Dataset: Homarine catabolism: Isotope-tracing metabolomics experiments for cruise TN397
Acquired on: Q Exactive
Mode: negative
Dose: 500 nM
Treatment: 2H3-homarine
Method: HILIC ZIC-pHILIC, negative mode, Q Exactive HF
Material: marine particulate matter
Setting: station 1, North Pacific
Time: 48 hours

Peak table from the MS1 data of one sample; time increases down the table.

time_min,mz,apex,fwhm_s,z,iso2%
20.03,88.039,4.2e4,10,-,-
20.05,124.051,4.9e5,50,-,-
20.05,92.013,5.6e4,57,-,-
20.05,208.950,4.3e4,14,-,-
20.05,255.100,4.0e4,7,-,-
20.06,94.004,1.4e5,14,-,-
20.06,61.027,1.0e5,25,-,-
20.06,238.892,5.1e4,6,-,-
20.06,226.875,4.0e4,27,-,-
20.08,96.032,5.3e4,26,-,-
20.08,124.014,5.2e4,17,-,-
20.08,164.057,5.2e4,10,-,-
20.08,152.082,4.2e4,11,-,-
20.08,186.067,3.9e4,10,-,-
20.10,283.265,7.3e4,22,-,-
20.10,155.035,6.4e4,59,-,-
20.13,153.066,5.6e4,28,-,-
20.13,136.014,5.4e4,18,-,-
20.16,219.088,4.7e4,15,-,-
20.16,99.008,4.2e4,7,-,-
20.17,108.019,4.7e5,57,-,-
20.17,117.020,1.2e5,6,-,-
20.17,84.044,6.1e4,24,-,-
20.17,170.046,5.0e4,10,-,-
20.17,69.016,4.4e4,7,-,-
20.19,99.055,5.0e4,35,-,-
20.20,144.975,4.1e4,8,-,-
20.23,256.946,4.4e4,7,-,-
20.25,228.070,5.6e4,15,-,-
20.25,112.985,4.2e4,16,-,-
20.28,109.003,5.1e4,59,-,-
20.30,103.029,4.7e4,20,-,-
20.30,82.048,4.2e4,10,-,-
20.31,61.027,1.0e5,19,-,-
20.33,119.043,4.7e4,25,-,-
20.33,108.032,4.3e4,13,-,-
20.33,124.039,4.2e4,20,-,-
20.33,119.048,4.0e4,19,-,-
20.33,84.021,4.0e4,10,-,-
20.34,172.070,3.9e4,9,-,-
